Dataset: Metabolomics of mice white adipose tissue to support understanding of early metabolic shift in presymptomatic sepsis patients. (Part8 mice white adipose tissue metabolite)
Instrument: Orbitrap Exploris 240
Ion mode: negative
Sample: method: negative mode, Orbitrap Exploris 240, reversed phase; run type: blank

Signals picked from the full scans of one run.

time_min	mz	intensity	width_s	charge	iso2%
8.61	101.941	3.2e5	82	-	-
8.61	279.905	2.8e5	63	-	-
8.61	119.908	2.1e5	68	-	-
8.61	293.885	1.2e5	64	-	-
8.62	145.931	2.6e6	19	-	-
8.62	235.926	2.6e6	76	-	-
8.62	234.924	5.5e5	68	-	-
8.62	169.925	2.9e5	66	-	-
8.62	133.907	1.8e5	69	-	-
8.63	213.915	5.4e5	70	-	-
8.63	326.830	3.0e5	128	-	-
8.63	243.890	2.1e5	78	-	-
8.63	252.916	1.9e5	68	-	-
8.64	320.886	3.0e5	68	1	-
8.65	192.993	4.1e5	70	-	-
8.65	123.902	2.5e5	72	-	-
8.65	207.919	1.8e5	78	-	-
8.65	226.892	1.7e5	67	-	-
8.65	322.879	1.2e5	71	-	-
8.66	228.846	1.4e5	64	-	-
8.67	223.901	1.4e5	10	-	-
8.68	143.935	1.6e5	73	-	-
8.70	100.934	1.0e6	5	-	-
8.70	313.239	2.2e5	3	-	-
8.70	388.874	1.5e5	63	-	-
8.71	242.944	1.8e5	79	-	-
8.71	792.690	1.2e5	75	-	-
8.73	203.886	2.6e5	69	-	-
8.75	303.913	1.6e5	71	-	-
8.76	100.934	1.8e6	5	-	-
8.76	186.904	1.4e5	3	-	-
8.78	548.196	3.2e5	2	-	-
8.78	136.910	3.2e5	170	-	-
8.78	163.929	1.3e5	77	-	-
8.79	547.281	6.9e5	6	-	-
8.79	538.167	4.6e5	6	-	-
8.79	547.205	3.7e5	7	-	-
8.79	527.276	2.0e5	6	-	-
8.79	624.216	2.0e5	6	-	-
8.80	540.234	8.1e5	5	1	-
8.80	625.224	6.7e5	5	1	34
8.80	657.161	4.7e5	5	1	-
8.80	565.239	2.4e5	5	1	-
8.80	339.200	2.4e5	5	-	-
8.80	620.223	2.0e5	5	1	-
8.80	725.148	1.9e5	6	3	-
8.80	647.206	1.4e5	6	-	-
8.80	185.947	1.3e5	7	-	-
8.80	248.922	1.2e5	4	-	-
8.82	411.305	6.5e7	4	1	4
8.82	457.311	5.6e7	4	1	6
8.82	823.618	2.0e7	3	1	17
8.82	474.301	6.5e6	3	1	6
8.82	447.282	6.0e6	3	1	29
8.82	525.299	5.4e6	4	1	5
8.82	845.600	3.5e6	3	1	19
8.82	479.293	3.0e6	5	1	7
8.82	202.079	1.9e6	4	1	-
8.82	511.230	1.7e6	4	1	5
8.82	876.530	1.5e6	4	1	24
8.82	470.288	1.3e6	4	1	-
8.82	859.595	1.3e6	3	1	42
8.82	923.543	1.0e6	3	1	40
8.82	552.234	1.0e6	4	1	18
8.82	91.514	8.1e5	2	-	-
8.82	912.507	7.6e5	4	1	59
8.82	130.944	7.3e5	5	-	-
8.82	543.257	6.7e5	3	1	-
8.82	410.299	6.0e5	3	-	-
8.82	537.176	5.0e5	4	-	-
8.82	421.227	4.8e5	4	1	-
8.82	737.497	4.2e5	3	1	-
8.82	523.289	4.0e5	3	1	-
8.82	91.626	3.8e5	3	-	-
8.82	541.263	3.7e5	5	1	-
8.82	110.976	3.7e5	4	-	-
8.82	539.173	3.5e5	4	-	-
8.82	822.612	3.2e5	3	-	-
8.82	598.239	3.1e5	4	-	-
8.82	709.466	2.9e5	3	-	-
8.82	913.585	2.8e5	4	1	-
8.82	496.285	2.5e5	4	-	-
8.82	494.228	2.5e5	4	-	-
8.82	906.543	2.4e5	3	-	-
8.82	188.942	1.8e5	9	-	-
8.82	560.183	1.8e5	5	-	-
8.82	203.087	1.8e5	4	-	-
8.82	157.931	1.8e5	6	-	-
8.82	833.539	1.7e5	3	-	-
8.82	609.251	1.7e5	6	-	-
8.82	945.522	1.7e5	3	-	-
8.82	555.240	1.6e5	4	-	-
8.82	677.461	1.6e5	3	-	-
8.82	143.952	1.6e5	6	-	-
8.82	751.514	1.6e5	3	-	-
8.82	469.264	1.5e5	5	-	-
8.82	561.232	1.5e5	5	-	-
8.82	509.204	1.5e5	3	-	-
8.82	948.483	1.4e5	3	-	-
8.82	326.188	1.4e5	5	-	-
8.82	455.188	1.4e5	5	-	-
8.82	203.074	1.3e5	4	-	-
8.82	390.906	1.3e5	8	-	-
8.82	509.235	1.2e5	4	-	-
8.82	102.828	1.2e5	3	-	-
8.82	922.544	1.2e5	3	-	-
8.83	112.986	5.7e6	8	1	-
8.83	68.996	2.3e6	9	-	-
8.83	311.169	2.3e6	5	1	4
8.83	723.482	1.9e6	3	1	15
8.83	557.234	1.4e6	6	1	29
8.83	536.171	7.3e5	6	-	-
8.83	456.304	4.8e5	3	-	-
8.83	134.865	3.9e5	7	-	-
8.83	579.218	3.7e5	5	1	-
8.83	265.148	3.4e5	4	-	-
8.83	403.953	2.4e5	7	1	-
8.83	501.202	2.2e5	4	1	36
8.83	548.284	2.0e5	5	-	-
8.83	703.166	2.0e5	4	1	33
8.83	136.863	1.8e5	7	-	-
8.83	229.937	1.7e5	5	-	-
8.83	255.929	1.6e5	9	-	-
8.83	353.200	1.4e5	4	-	-
8.83	530.205	1.2e5	4	-	-
8.84	693.211	3.2e5	6	1	-
8.84	721.488	2.3e5	3	-	-
8.84	659.163	1.5e5	5	-	-
8.84	715.201	1.2e5	5	-	-
8.85	556.228	2.3e6	6	-	-
8.85	100.934	1.8e6	8	-	-
8.85	546.199	1.1e6	3	-	-
8.85	559.177	3.3e5	3	-	-
8.85	548.195	3.1e5	3	1	-
8.85	569.206	2.1e5	3	-	-
8.85	615.268	1.6e5	6	-	-
8.86	446.161	1.5e5	3	-	-
8.87	309.174	3.3e6	4	1	2
8.87	436.133	1.3e5	3	-	-
8.87	394.152	1.2e5	3	-	-
8.91	223.902	1.3e5	6	-	-
8.94	532.020	1.1e6	3	1	24
8.95	521.991	4.3e5	3	1	45
8.98	311.169	4.1e6	7	1	4
8.98	379.156	2.6e5	7	1	-
8.99	525.086	1.1e5	5	-	-
9.00	100.934	1.2e6	4	-	-
9.06	418.130	1.7e5	3	-	-
9.06	398.072	1.2e5	3	-	-
9.07	408.101	2.4e5	3	1	31
9.08	353.200	2.1e6	4	1	4
9.09	436.132	9.7e5	4	1	31
9.09	446.161	8.9e5	4	1	5
9.09	472.109	6.1e5	4	1	54
9.09	393.250	3.8e5	5	1	-
9.09	495.115	2.6e5	4	1	38
9.09	459.139	2.4e5	4	1	-
9.09	514.148	1.9e5	3	-	-
9.09	482.138	1.4e5	5	1	34
9.09	128.878	1.2e5	60	-	-
9.11	100.934	2.1e6	7	-	-
9.12	145.931	2.6e6	19	-	-
9.13	102.949	4.1e5	347	-	-
9.14	443.332	3.3e5	4	1	-
9.14	532.220	2.8e5	4	1	30
9.14	542.249	2.2e5	4	1	-
9.14	219.951	1.2e5	53	-	-
9.18	100.934	1.1e6	4	-	-
9.20	421.227	3.6e6	4	1	3
9.20	397.227	1.0e6	4	1	-
9.20	489.214	1.7e5	4	-	-
9.20	223.902	1.4e5	24	-	-
9.26	68.996	1.3e6	9	-	-
9.26	408.101	5.2e5	3	1	35
9.26	709.991	1.6e5	4	-	-
9.26	373.204	1.4e5	4	-	-
9.28	100.934	2.0e6	4	-	-
9.28	398.072	8.6e5	3	1	62
9.28	421.079	2.2e5	3	-	-
9.28	418.130	1.4e5	3	-	-
9.28	480.103	1.4e5	4	-	-
9.29	441.253	7.5e5	3	1	-
9.34	125.873	1.5e6	34	-	-
9.36	485.279	4.4e5	3	1	-
9.43	529.306	2.8e5	4	1	-
9.44	100.934	2.0e6	10	-	-
9.44	293.179	1.6e6	4	1	5
9.45	145.931	2.9e6	56	-	-
9.45	223.902	1.7e5	26	-	-
9.46	325.184	4.3e6	7	1	4
9.46	123.902	2.8e5	85	-	-
9.46	393.172	2.7e5	7	1	-
9.49	573.332	1.8e5	3	1	-
9.52	100.934	1.8e6	7	-	-
9.60	68.996	1.2e6	29	-	-
9.64	100.934	1.7e6	8	-	-
9.81	219.951	1.3e5	26	-	-
9.85	100.934	1.8e6	14	-	-
9.88	223.902	1.5e5	9	-	-
9.93	100.934	1.8e6	8	-	-
